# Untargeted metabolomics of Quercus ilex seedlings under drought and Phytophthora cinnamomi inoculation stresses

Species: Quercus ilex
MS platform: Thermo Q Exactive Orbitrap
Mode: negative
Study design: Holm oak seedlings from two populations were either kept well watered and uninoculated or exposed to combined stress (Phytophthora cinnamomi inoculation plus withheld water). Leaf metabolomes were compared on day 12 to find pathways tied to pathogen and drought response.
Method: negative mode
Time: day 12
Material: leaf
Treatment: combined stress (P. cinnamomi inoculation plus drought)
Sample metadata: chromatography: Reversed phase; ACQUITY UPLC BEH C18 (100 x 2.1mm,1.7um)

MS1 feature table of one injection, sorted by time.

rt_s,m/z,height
216,575.1188,1.1e6
216,863.2052,9.2e5
216,299.0769,7.2e5
218,383.0381,1.4e6
218,353.0486,7.8e5
218,576.1259,9.8e5
218,116.9284,6.7e6
218,142.9749,1.2e6
218,248.9602,6.8e5
219,241.8919,1.3e6
219,232.9441,7.9e5
219,221.9466,1.1e6
219,164.9568,5.4e6
219,78.9589,3.3e6
219,216.9282,1.5e6
219,528.0356,9.3e5
220,183.0660,1.4e6
220,751.1510,6.6e5
221,865.1980,5.9e6
221,512.0590,2.4e6
221,183.0296,1.2e6
221,933.0633,2.7e6
222,587.0569,2.8e6
222,664.0703,2.3e6
222,624.0751,2.4e6
222,259.0585,6.5e5
222,475.0334,9.6e5
222,739.1874,7.7e5
222,720.1583,6.5e5
223,249.1341,1.9e6
223,652.0565,1.1e6
223,383.1191,6.9e5
223,614.0596,1.1e6
224,495.0779,1.1e6
224,401.1084,9.6e5
225,222.0770,7.0e5
225,721.1397,3.2e6
226,393.0494,1.3e6
226,241.0716,1.4e6
226,357.0823,1.1e6
226,389.0875,9.2e5
226,633.0729,2.4e6
226,725.1718,1.3e6
226,576.1266,8.3e5
227,316.0326,1.2e6
227,210.0406,1.6e6
228,613.0529,1.6e6
228,723.1558,1.7e6
228,300.1085,4.4e6
228,865.1978,3.0e6
228,591.1139,1.5e6
228,346.1138,1.3e6
228,389.1083,7.1e5
229,89.0243,1.6e6
229,407.0648,7.3e5
229,110.9756,3.0e6
229,651.0504,1.8e6
229,109.0291,1.5e6
229,355.0667,1.5e6
229,419.0979,1.2e6
229,758.0917,1.1e6
229,433.9935,9.3e5
229,796.0885,8.6e5
230,892.1402,4.2e6
230,601.0537,1.6e6
230,123.0448,1.1e6
230,1037.1797,7.5e5
230,130.9440,1.3e6
230,483.0780,7.5e5
230,407.0069,3.9e6
230,389.0531,3.2e6
230,301.1033,9.7e5
231,677.1261,1.5e6
231,89.0243,1.3e6
231,632.0605,1.2e6
231,481.1343,9.8e5
231,291.4023,6.7e5
231,100.9334,3.6e6
231,283.0458,1.5e6
231,115.9204,1.1e6
231,114.9339,8.7e5
231,891.1326,1.9e6
231,401.0548,1.7e6
231,455.0358,1.6e6
231,144.9232,1.4e6
231,587.1364,1.2e6
231,132.9233,9.6e5
231,205.0502,8.1e5
231,179.0347,6.8e5
232,577.1342,7.9e6
232,352.0667,7.4e6
232,245.0816,3.8e6
232,72.2693,3.0e6
232,869.2286,2.6e6
232,109.0291,2.3e6
232,286.7629,2.1e6
232,291.4084,2.0e6
232,615.1274,1.0e6
232,121.0291,8.8e5
232,421.0228,8.0e5
232,191.0195,3.0e6
232,165.0190,2.7e6
232,323.0325,1.9e6
232,112.9815,1.9e6
232,385.0324,1.6e6
232,203.0560,1.1e6
232,419.0292,1.0e6
232,311.0524,9.7e5
232,647.1377,9.2e5
232,149.0240,9.1e5
232,91.0035,6.6e6
232,125.0240,2.4e6
232,133.0140,1.8e6
232,119.0499,1.3e6
233,369.0820,1.1e6
233,132.8676,9.4e5
233,163.0396,3.0e6
233,204.0299,2.6e6
233,409.0298,2.2e6
233,388.9962,1.4e6
233,425.0460,8.7e5
233,405.0802,2.5e6
233,78.9589,1.9e6
233,463.0877,1.2e6
233,333.0611,1.1e6
233,689.0695,1.1e6
234,435.0693,3.9e6
234,457.0515,9.4e5
234,451.1605,8.6e5
234,609.0515,1.2e6
234,890.1247,7.7e5
234,345.1186,9.1e5
234,487.1664,7.8e5
235,746.0934,6.5e6
235,329.0874,2.6e6
235,219.1235,1.9e6
235,756.1063,7.5e5
236,425.1450,4.1e6
236,495.0777,3.5e6
236,89.0243,1.6e6
236,483.0776,6.6e5
237,561.1396,3.3e6
237,633.0728,3.2e6
237,748.1086,2.0e6
237,612.0750,1.6e6
237,211.0609,9.3e5
237,383.1190,7.9e5
237,405.0493,6.5e6
237,455.1556,1.3e6
238,355.0667,9.0e5
238,423.0929,1.5e6
239,830.0964,1.0e6
239,167.0348,9.1e5
239,257.1028,9.0e5
239,576.0829,7.7e5
239,721.1387,7.4e5
240,116.9283,5.7e6
240,481.0986,1.7e6
240,593.1295,1.2e6
240,138.0559,9.8e5
240,167.0711,1.5e6
240,392.0382,7.3e5
240,194.9463,2.2e6
240,142.9749,1.2e6
240,785.0837,1.0e6
241,165.0555,5.8e6
241,78.9589,2.9e6
241,403.0877,1.1e6
241,135.0449,7.7e5
241,527.1399,3.2e6
242,576.1266,1.6e6
242,881.1929,7.7e5
243,287.0558,2.2e6
243,257.1505,7.2e5
243,303.0506,1.4e6
243,241.1079,8.1e5
243,178.0508,7.6e5
243,421.1128,9.2e5
243,591.1140,8.8e5
244,323.1343,8.0e6
244,181.0868,1.3e6
244,588.0644,1.1e6
244,675.1112,9.6e5
244,329.0874,7.5e5
244,499.0858,7.0e5
245,161.0817,9.7e5
245,339.0715,7.5e5
245,551.0386,1.8e6
245,597.1066,1.7e6
245,519.0901,1.2e6
245,581.0907,1.1e6
245,437.1085,1.3e6
246,181.0505,2.2e6
246,144.0452,2.7e6
246,449.0721,8.6e5
246,501.1826,7.4e5
246,256.0225,7.1e5
246,348.1295,5.4e6
246,603.0700,1.6e6
247,377.0874,1.2e6
